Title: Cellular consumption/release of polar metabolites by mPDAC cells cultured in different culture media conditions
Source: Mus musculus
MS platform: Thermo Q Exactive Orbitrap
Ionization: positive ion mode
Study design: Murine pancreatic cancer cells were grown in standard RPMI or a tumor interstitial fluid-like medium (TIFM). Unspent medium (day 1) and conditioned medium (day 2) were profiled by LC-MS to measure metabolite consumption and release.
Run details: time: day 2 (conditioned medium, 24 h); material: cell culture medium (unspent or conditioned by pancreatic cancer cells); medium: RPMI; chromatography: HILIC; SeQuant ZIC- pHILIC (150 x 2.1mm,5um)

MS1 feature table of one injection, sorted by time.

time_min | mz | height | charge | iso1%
6.62 | 301.951 | 1.6e5 | - | -
6.62 | 168.776 | 1.6e5 | - | -
6.62 | 263.197 | 1.6e5 | - | -
6.62 | 586.861 | 1.6e5 | - | -
6.62 | 360.180 | 1.5e5 | - | -
6.62 | 150.086 | 1.4e5 | - | -
6.62 | 98.838 | 1.4e5 | - | -
6.62 | 85.219 | 1.4e5 | - | -
6.62 | 130.864 | 1.3e5 | - | -
6.62 | 74.852 | 1.3e5 | - | -
6.62 | 232.649 | 1.3e5 | - | -
6.62 | 98.810 | 1.2e5 | - | -
6.62 | 93.018 | 1.2e5 | - | -
6.62 | 98.002 | 1.2e5 | - | -
6.62 | 97.533 | 1.2e5 | - | -
6.62 | 99.431 | 1.1e5 | - | -
6.62 | 173.116 | 1.1e5 | - | -
6.62 | 205.905 | 1.1e5 | - | -
6.62 | 85.221 | 1.0e5 | - | -
6.62 | 72.699 | 1.0e5 | - | -
6.62 | 85.242 | 9.8e4 | - | -
6.62 | 85.196 | 9.3e4 | - | -
6.62 | 113.241 | 9.2e4 | - | -
6.62 | 73.610 | 9.1e4 | - | -
6.62 | 88.810 | 9.0e4 | - | -
6.62 | 74.539 | 8.6e4 | - | -
6.64 | 132.113 | 5.7e5 | - | -
6.64 | 469.437 | 5.7e5 | 1 | 40
6.64 | 79.029 | 3.0e5 | - | -
6.64 | 425.302 | 2.9e5 | - | -
6.64 | 123.103 | 2.5e5 | - | -
6.64 | 160.097 | 2.2e5 | - | -
6.64 | 865.301 | 2.0e5 | - | -
6.64 | 514.313 | 2.0e5 | - | -
6.64 | 130.087 | 1.9e5 | - | -
6.64 | 119.328 | 1.7e5 | - | -
6.64 | 173.137 | 1.6e5 | - | -
6.64 | 216.059 | 1.5e5 | - | -
6.64 | 294.448 | 1.5e5 | - | -
6.64 | 256.783 | 1.5e5 | - | -
